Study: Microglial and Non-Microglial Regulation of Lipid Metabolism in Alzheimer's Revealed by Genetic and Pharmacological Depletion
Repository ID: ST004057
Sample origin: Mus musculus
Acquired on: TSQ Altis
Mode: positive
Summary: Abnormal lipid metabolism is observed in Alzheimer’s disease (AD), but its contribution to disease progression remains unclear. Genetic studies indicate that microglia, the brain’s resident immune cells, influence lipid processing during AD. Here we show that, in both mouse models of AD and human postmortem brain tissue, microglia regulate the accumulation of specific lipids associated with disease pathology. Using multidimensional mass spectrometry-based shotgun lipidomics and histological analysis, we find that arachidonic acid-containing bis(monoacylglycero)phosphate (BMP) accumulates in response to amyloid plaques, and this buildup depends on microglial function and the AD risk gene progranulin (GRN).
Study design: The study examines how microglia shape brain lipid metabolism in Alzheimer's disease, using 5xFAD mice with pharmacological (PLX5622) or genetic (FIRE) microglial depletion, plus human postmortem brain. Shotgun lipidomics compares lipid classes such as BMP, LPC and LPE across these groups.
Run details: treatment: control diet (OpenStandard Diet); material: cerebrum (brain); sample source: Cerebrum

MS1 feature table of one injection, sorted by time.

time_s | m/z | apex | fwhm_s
3 | 859.6 | 7.0e5 | 4
5 | 963.9 | 1.3e5 | 6
6 | 713.5 | 1.0e6 | 3
6 | 862.7 | 2.9e5 | 7
6 | 995.1 | 2.1e5 | 4
6 | 990.1 | 1.9e5 | 6
6 | 691.5 | 9.6e5 | 4
6 | 623.4 | 8.8e5 | 6
6 | 913.8 | 5.4e5 | 30
6 | 868.6 | 5.0e5 | 5
6 | 959.1 | 2.2e5 | 24
7 | 719.1 | 3.9e5 | 12
7 | 727.1 | 3.1e5 | 6
7 | 985.9 | 2.5e5 | 14
7 | 610.1 | 2.1e5 | 19
7 | 894.1 | 2.1e5 | 8
7 | 944.8 | 2.1e5 | 15
8 | 689.0 | 4.7e5 | 7
8 | 619.1 | 3.2e5 | 10
8 | 732.8 | 3.0e5 | 6
8 | 911.4 | 2.2e5 | 7
8 | 860.0 | 2.0e5 | 11
9 | 646.4 | 2.9e5 | 19
9 | 874.3 | 2.2e5 | 7
10 | 828.6 | 7.4e5 | 15
10 | 898.9 | 2.5e5 | 6
10 | 882.0 | 2.4e5 | 8
10 | 992.7 | 1.9e5 | 8
10 | 731.0 | 4.5e5 | 7
10 | 899.3 | 4.4e5 | 7
10 | 684.5 | 2.8e5 | 34
10 | 969.3 | 2.2e5 | 13
10 | 896.3 | 2.1e5 | 6
10 | 925.5 | 2.0e5 | 23
10 | 956.2 | 1.7e5 | 21
10 | 964.9 | 1.5e5 | 13
11 | 629.8 | 2.7e5 | 15
11 | 666.6 | 2.2e5 | 10
11 | 909.7 | 2.1e5 | 18
11 | 666.0 | 2.1e5 | 10
11 | 644.6 | 2.0e5 | 11
11 | 967.8 | 1.9e5 | 14
12 | 719.5 | 3.7e5 | 68
12 | 745.8 | 3.5e5 | 8
12 | 830.1 | 3.2e5 | 10
12 | 649.5 | 2.7e5 | 14
12 | 963.0 | 2.2e5 | 13
12 | 616.0 | 2.1e5 | 6
12 | 960.8 | 2.0e5 | 20
12 | 929.4 | 1.9e5 | 4
12 | 950.3 | 1.7e5 | 17
13 | 700.5 | 1.3e6 | 75
13 | 956.6 | 2.8e5 | 14
13 | 955.6 | 2.0e5 | 9
13 | 920.3 | 1.5e5 | 10
14 | 727.6 | 4.0e5 | 73
14 | 891.5 | 2.0e5 | 10
14 | 911.0 | 1.9e5 | 8
14 | 636.2 | 1.8e5 | 11
14 | 883.4 | 2.2e5 | 15
14 | 928.3 | 2.2e5 | 15
14 | 611.6 | 2.1e5 | 6
14 | 882.4 | 1.9e5 | 27
15 | 748.8 | 5.4e5 | 8
15 | 688.5 | 3.3e5 | 52
15 | 843.8 | 3.0e5 | 7
15 | 604.3 | 3.0e5 | 9
15 | 931.8 | 2.2e5 | 18
15 | 685.4 | 2.1e5 | 34
16 | 746.3 | 8.0e5 | 12
16 | 617.7 | 3.1e5 | 7
16 | 859.5 | 2.8e5 | 17
16 | 716.0 | 2.6e5 | 8
16 | 890.7 | 2.3e5 | 18
16 | 961.3 | 2.0e5 | 18
16 | 974.8 | 1.7e5 | 18
16 | 930.2 | 1.7e5 | 10
17 | 750.8 | 5.2e5 | 12
17 | 721.1 | 3.2e5 | 5
17 | 913.4 | 2.9e5 | 11
17 | 625.7 | 2.2e5 | 7
17 | 912.3 | 2.1e5 | 19
17 | 916.9 | 2.1e5 | 10
17 | 978.5 | 2.0e5 | 19
17 | 889.3 | 1.8e5 | 6
17 | 685.8 | 1.5e5 | 4
18 | 621.5 | 3.1e5 | 8
18 | 942.5 | 2.1e5 | 31
18 | 645.3 | 3.6e5 | 7
18 | 914.1 | 2.8e5 | 4
18 | 627.1 | 2.5e5 | 15
18 | 868.1 | 2.5e5 | 7
18 | 998.3 | 2.3e5 | 11
18 | 648.2 | 2.1e5 | 8
18 | 638.9 | 2.0e5 | 7
18 | 943.9 | 2.0e5 | 10
18 | 638.1 | 1.9e5 | 22
18 | 867.1 | 1.7e5 | 4
18 | 613.9 | 1.7e5 | 9
19 | 896.6 | 3.3e5 | 37
19 | 826.8 | 2.7e5 | 13
19 | 892.8 | 2.4e5 | 18
19 | 662.3 | 2.3e5 | 9
19 | 614.7 | 2.1e5 | 7
19 | 671.2 | 1.9e5 | 9
20 | 689.7 | 3.2e5 | 4
20 | 883.9 | 2.0e5 | 12
20 | 639.7 | 1.9e5 | 15
21 | 970.0 | 2.5e5 | 25
21 | 627.4 | 2.4e5 | 18
21 | 930.7 | 2.1e5 | 6
21 | 943.1 | 1.8e5 | 22
22 | 749.7 | 6.3e5 | 8
22 | 615.7 | 2.3e5 | 10
22 | 967.4 | 1.9e5 | 13
22 | 922.6 | 2.3e5 | 22
22 | 996.4 | 2.3e5 | 24
22 | 897.1 | 2.1e5 | 17
22 | 908.2 | 1.9e5 | 18
22 | 943.5 | 1.7e5 | 10
22 | 656.1 | 1.7e5 | 9
23 | 688.2 | 3.0e5 | 29
23 | 863.9 | 2.3e5 | 5
24 | 898.2 | 2.3e5 | 5
24 | 935.0 | 2.2e5 | 10
24 | 955.3 | 1.9e5 | 3
24 | 658.9 | 1.5e5 | 5
25 | 857.9 | 2.3e5 | 4
25 | 859.9 | 2.0e5 | 10
25 | 939.0 | 2.0e5 | 7
25 | 881.0 | 2.0e5 | 12
25 | 948.3 | 1.9e5 | 34
25 | 932.7 | 1.8e5 | 14
26 | 822.4 | 6.3e5 | 6
26 | 977.5 | 1.9e5 | 11
26 | 928.5 | 1.7e5 | 17
26 | 719.8 | 3.5e5 | 6
26 | 645.1 | 2.6e5 | 11
26 | 969.5 | 2.5e5 | 14
26 | 626.5 | 2.2e5 | 36
26 | 936.8 | 2.0e5 | 24
26 | 945.4 | 2.0e5 | 8
26 | 658.1 | 1.6e5 | 5
27 | 703.7 | 2.5e5 | 9
27 | 875.6 | 2.3e5 | 21
27 | 938.5 | 2.3e5 | 31
27 | 948.8 | 2.0e5 | 10
27 | 923.5 | 1.9e5 | 28
27 | 650.1 | 1.9e5 | 23
27 | 997.0 | 1.8e5 | 8
27 | 965.3 | 1.8e5 | 16
27 | 620.7 | 1.7e5 | 10
28 | 604.4 | 3.0e5 | 42
28 | 605.4 | 2.8e5 | 10
28 | 963.5 | 2.5e5 | 31
28 | 916.1 | 2.3e5 | 6
28 | 933.2 | 1.9e5 | 10
28 | 667.8 | 1.7e5 | 9
29 | 661.4 | 3.0e5 | 43
29 | 989.4 | 2.6e5 | 7
29 | 993.0 | 2.2e5 | 19
29 | 946.8 | 2.2e5 | 10
29 | 949.8 | 2.1e5 | 11
29 | 958.7 | 2.0e5 | 10
29 | 985.1 | 2.0e5 | 20
29 | 988.6 | 1.9e5 | 17
29 | 685.8 | 1.8e5 | 6
30 | 640.6 | 3.2e5 | 24
30 | 858.4 | 2.9e5 | 12
30 | 881.5 | 2.2e5 | 27
30 | 925.0 | 2.2e5 | 28
30 | 651.1 | 2.2e5 | 9
30 | 646.7 | 2.0e5 | 16
30 | 957.9 | 1.8e5 | 16
30 | 612.7 | 1.8e5 | 6
30 | 966.9 | 1.8e5 | 22
30 | 922.1 | 1.8e5 | 21
30 | 869.3 | 1.7e5 | 10
30 | 984.4 | 1.6e5 | 9
30 | 871.4 | 2.4e5 | 17
30 | 714.2 | 2.4e5 | 6
30 | 678.8 | 2.1e5 | 10
30 | 926.9 | 2.1e5 | 12
30 | 650.6 | 1.8e5 | 51
31 | 729.7 | 3.2e5 | 7
31 | 959.5 | 2.1e5 | 29
31 | 889.6 | 2.0e5 | 15
31 | 686.6 | 2.0e5 | 24
31 | 903.0 | 1.8e5 | 10
31 | 864.0 | 1.8e5 | 16
31 | 626.2 | 1.8e5 | 17
31 | 968.3 | 1.7e5 | 14
31 | 664.9 | 1.5e5 | 6
32 | 749.0 | 8.6e5 | 10
32 | 717.2 | 3.5e5 | 30
32 | 945.8 | 2.4e5 | 31
32 | 622.0 | 2.1e5 | 13
32 | 910.2 | 1.7e5 | 9
33 | 927.8 | 2.2e5 | 38
33 | 912.3 | 2.0e5 | 28
